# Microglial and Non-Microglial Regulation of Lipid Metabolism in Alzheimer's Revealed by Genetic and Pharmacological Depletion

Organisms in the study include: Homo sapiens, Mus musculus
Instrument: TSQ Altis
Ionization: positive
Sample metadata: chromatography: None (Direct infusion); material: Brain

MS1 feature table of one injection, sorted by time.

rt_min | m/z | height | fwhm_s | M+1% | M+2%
0.03 | 557.3 | 4.8e5 | 3 | - | -
0.05 | 571.8 | 3.1e5 | 5 | - | -
0.08 | 534.8 | 3.2e5 | 3 | - | -
0.09 | 512.8 | 3.4e5 | 3 | - | -
0.10 | 527.2 | 3.3e5 | 18 | - | -
0.13 | 537.7 | 3.3e5 | 7 | - | -
0.15 | 555.2 | 4.2e5 | 11 | - | -
0.16 | 728.5 | 4.3e5 | 11 | - | -
0.17 | 573.9 | 5.5e5 | 7 | - | -
0.17 | 760.0 | 4.9e5 | 4 | - | -
0.17 | 711.6 | 3.2e5 | 5 | - | -
0.18 | 757.5 | 5.6e5 | 13 | - | -
0.18 | 656.9 | 3.4e5 | 4 | - | -
0.18 | 612.7 | 3.1e5 | 9 | - | -
0.19 | 658.6 | 3.3e5 | 9 | - | -
0.21 | 647.5 | 3.1e5 | 7 | - | -
0.23 | 516.4 | 4.3e5 | 16 | - | -
0.23 | 577.7 | 4.1e5 | 5 | - | -
0.23 | 561.4 | 3.3e5 | 13 | - | -
0.23 | 577.1 | 4.7e5 | 6 | - | -
0.24 | 513.7 | 3.8e5 | 27 | - | -
0.25 | 601.9 | 4.3e5 | 4 | - | -
0.25 | 559.7 | 4.2e5 | 15 | - | -
0.28 | 740.5 | 5.3e6 | 4 | 46 | -
0.28 | 575.4 | 5.5e5 | 20 | - | -
0.28 | 559.1 | 4.1e5 | 2 | - | -
0.28 | 596.9 | 4.1e5 | 5 | - | -
0.28 | 729.9 | 3.4e5 | 2 | - | -
0.30 | 547.4 | 1.7e6 | 4 | 43 | -
0.31 | 631.3 | 5.0e5 | 30 | - | -
0.31 | 826.2 | 4.4e5 | 3 | - | -
0.32 | 558.7 | 5.6e5 | 12 | - | -
0.32 | 942.6 | 4.0e5 | 9 | - | -
0.33 | 616.9 | 4.4e5 | 9 | - | -
0.33 | 556.0 | 3.6e5 | 4 | - | -
0.33 | 615.1 | 3.1e5 | 5 | - | -
0.34 | 705.0 | 3.7e5 | 9 | - | -
0.34 | 619.2 | 3.2e5 | 13 | - | -
0.34 | 553.1 | 3.2e5 | 3 | - | -
0.35 | 556.7 | 5.1e5 | 21 | - | -
0.36 | 572.6 | 4.1e5 | 6 | - | -
0.36 | 712.8 | 4.0e5 | 9 | - | -
0.36 | 711.8 | 3.7e5 | 6 | - | -
0.37 | 550.8 | 4.1e5 | 7 | - | -
0.37 | 589.0 | 3.6e5 | 2 | - | -
0.37 | 516.8 | 3.5e5 | 12 | - | -
0.38 | 629.2 | 3.2e5 | 3 | - | -
0.38 | 717.9 | 3.2e5 | 5 | - | -
0.39 | 672.3 | 3.9e5 | 2 | - | -
0.39 | 514.2 | 3.6e5 | 17 | - | -
0.39 | 613.6 | 3.3e5 | 5 | - | -
0.39 | 508.6 | 3.2e5 | 3 | - | -
0.40 | 642.3 | 3.2e5 | 4 | - | -
0.40 | 970.4 | 3.1e5 | 13 | - | -
0.41 | 582.8 | 5.8e5 | 8 | - | -
0.41 | 572.8 | 4.6e5 | 3 | - | -
0.41 | 638.8 | 3.3e5 | 3 | - | -
0.41 | 911.5 | 3.3e5 | 342 | - | -
0.41 | 601.6 | 3.1e5 | 11 | - | -
0.42 | 554.7 | 5.8e5 | 19 | - | -
0.43 | 642.7 | 3.5e5 | 12 | - | -
0.43 | 690.8 | 3.4e5 | 5 | - | -
0.43 | 527.4 | 3.3e5 | 3 | - | -
0.43 | 708.2 | 3.3e5 | 12 | - | -
0.43 | 534.6 | 3.1e5 | 7 | - | -
0.43 | 760.5 | 4.3e6 | 4 | - | -
0.43 | 734.5 | 2.3e6 | 7 | - | -
0.43 | 593.0 | 5.0e5 | 8 | - | -
0.43 | 560.8 | 4.0e5 | 14 | - | -
0.43 | 596.1 | 3.2e5 | 4 | - | -
0.43 | 592.0 | 3.1e5 | 8 | - | -
0.43 | 972.8 | 3.1e5 | 3 | - | -
0.43 | 925.1 | 3.0e5 | 8 | - | -
0.44 | 749.8 | 4.6e5 | 3 | - | -
0.44 | 637.7 | 4.3e5 | 5 | - | -
0.44 | 960.6 | 3.3e5 | 21 | 94 | -
0.44 | 888.5 | 3.0e5 | 14 | - | -
0.45 | 572.4 | 6.0e5 | 7 | - | -
0.45 | 747.4 | 4.5e5 | 2 | - | -
0.45 | 536.8 | 3.3e5 | 6 | - | -
0.45 | 970.7 | 3.1e5 | 13 | - | -
0.46 | 573.0 | 5.0e5 | 7 | - | -
0.46 | 666.5 | 4.1e5 | 7 | - | -
0.46 | 912.2 | 3.4e5 | 9 | 84 | -
0.46 | 726.8 | 3.3e5 | 3 | - | -
0.46 | 540.8 | 3.1e5 | 5 | - | -
0.46 | 727.8 | 3.1e5 | 13 | - | -
0.47 | 599.7 | 4.7e5 | 5 | - | -
0.48 | 525.4 | 4.7e5 | 5 | - | -
0.48 | 511.9 | 4.4e5 | 5 | - | -
0.48 | 909.3 | 3.7e5 | 7 | - | -
0.48 | 862.9 | 3.5e5 | 9 | - | -
0.48 | 586.6 | 3.1e5 | 6 | - | -
0.49 | 576.9 | 5.6e5 | 10 | - | -
0.49 | 559.2 | 4.9e5 | 16 | - | -
0.49 | 550.7 | 3.6e5 | 5 | - | -
0.49 | 624.4 | 3.6e5 | 6 | - | -
0.49 | 927.5 | 3.5e5 | 11 | - | -
0.49 | 528.6 | 3.4e5 | 10 | - | -
0.49 | 725.1 | 4.1e5 | 9 | - | -
